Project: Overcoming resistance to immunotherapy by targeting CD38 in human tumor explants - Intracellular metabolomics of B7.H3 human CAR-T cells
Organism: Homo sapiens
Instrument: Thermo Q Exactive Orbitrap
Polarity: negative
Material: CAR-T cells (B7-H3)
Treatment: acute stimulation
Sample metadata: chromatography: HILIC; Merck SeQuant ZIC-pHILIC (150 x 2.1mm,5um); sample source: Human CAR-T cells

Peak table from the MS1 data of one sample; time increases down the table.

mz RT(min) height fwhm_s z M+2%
204.089 2.22 7.7e5 6 - -
200.057 2.22 7.6e5 5 - -
257.115 2.22 7.2e5 6 - -
217.073 2.22 7.2e5 6 - -
97.040 2.22 7.2e5 5 - -
164.046 2.22 7.1e5 5 - -
215.093 2.22 7.1e5 5 - -
223.073 2.22 7.1e5 5 - -
199.062 2.22 7.0e5 6 - -
224.094 2.22 6.8e5 5 - -
155.036 2.22 6.8e5 6 - -
214.109 2.22 6.6e5 5 - -
264.099 2.22 6.5e5 5 - -
139.051 2.22 6.4e5 6 - -
110.036 2.22 6.3e5 5 - -
213.078 2.22 6.3e5 5 - -
156.056 2.22 6.3e5 6 - -
117.020 2.22 6.2e5 5 - -
191.057 2.22 6.2e5 5 - -
226.073 2.22 6.1e5 8 - -
240.088 2.22 6.1e5 5 - -
192.077 2.22 6.0e5 5 - -
108.056 2.22 6.0e5 7 - -
120.020 2.22 6.0e5 5 - -
229.084 2.22 6.0e5 6 - -
188.057 2.22 6.0e5 5 - -
125.035 2.22 5.9e5 6 - -
218.093 2.22 5.8e5 7 - -
201.089 2.22 5.8e5 6 - -
116.025 2.22 5.6e5 5 - -
170.047 2.22 5.6e5 10 - -
232.924 2.22 5.5e5 6 - -
294.110 2.22 5.4e5 5 - -
92.025 2.22 5.4e5 6 - -
111.056 2.22 5.4e5 7 - -
251.104 2.22 5.3e5 5 - -
93.009 2.22 5.2e5 21 - -
197.083 2.22 5.0e5 8 - -
176.046 2.22 5.0e5 5 - -
252.100 2.22 4.9e5 5 - -
112.040 2.22 4.9e5 6 - -
180.077 2.22 4.9e5 3 - -
158.036 2.22 4.8e5 8 - -
172.051 2.22 4.8e5 5 - -
253.084 2.22 4.6e5 6 - -
218.068 2.22 4.6e5 6 - -
217.084 2.22 4.6e5 7 - -
143.036 2.22 4.6e5 5 - -
187.098 2.22 4.5e5 5 - -
203.057 2.22 4.5e5 5 - -
212.057 2.22 4.4e5 6 - -
249.089 2.22 4.4e5 5 - -
111.020 2.22 4.3e5 6 - -
150.030 2.22 4.3e5 6 - -
190.062 2.22 4.2e5 6 - -
188.082 2.22 4.1e5 5 - -
188.094 2.22 4.1e5 6 - -
231.088 2.22 4.1e5 5 - -
266.115 2.22 4.1e5 6 - -
185.046 2.22 4.0e5 9 - -
162.031 2.22 3.9e5 5 - -
135.050 2.22 3.8e5 7 - -
268.094 2.22 3.8e5 6 - -
222.078 2.22 3.7e5 6 - -
138.031 2.22 3.7e5 8 - -
230.068 2.22 3.5e5 6 - -
265.083 2.22 3.4e5 14 - -
137.072 2.22 3.3e5 12 - -
254.104 2.22 3.3e5 6 - -
292.094 2.22 3.2e5 8 - -
144.020 2.22 3.2e5 6 - -
279.099 2.22 3.2e5 6 - -
181.052 2.22 3.1e5 6 - -
135.031 2.22 3.0e5 8 - -
195.067 2.22 3.0e5 6 - -
123.020 2.22 3.0e5 27 - -
227.093 2.22 3.0e5 7 - -
238.073 2.22 2.9e5 6 - -
242.068 2.22 2.9e5 8 - -
250.084 2.22 2.9e5 7 - -
82.030 2.22 2.9e5 7 - -
235.035 2.22 2.9e5 16 - -
215.057 2.22 2.8e5 9 - -
452.095 2.22 2.8e5 8 - -
117.046 2.22 2.8e5 17 - -
347.103 2.22 2.8e5 5 - -
339.083 2.22 2.7e5 28 - -
199.098 2.22 2.7e5 7 - -
229.072 2.22 2.7e5 6 - -
317.126 2.22 2.6e5 7 - -
229.108 2.22 2.5e5 6 - -
208.062 2.22 2.4e5 8 - -
188.046 2.22 2.4e5 10 - -
239.068 2.22 2.4e5 6 - -
263.067 2.22 2.3e5 9 - -
135.020 2.22 2.3e5 7 - -
197.056 2.22 2.3e5 14 - -
238.109 2.22 2.2e5 5 - -
224.057 2.22 2.1e5 8 - -
235.073 2.22 2.1e5 10 - -
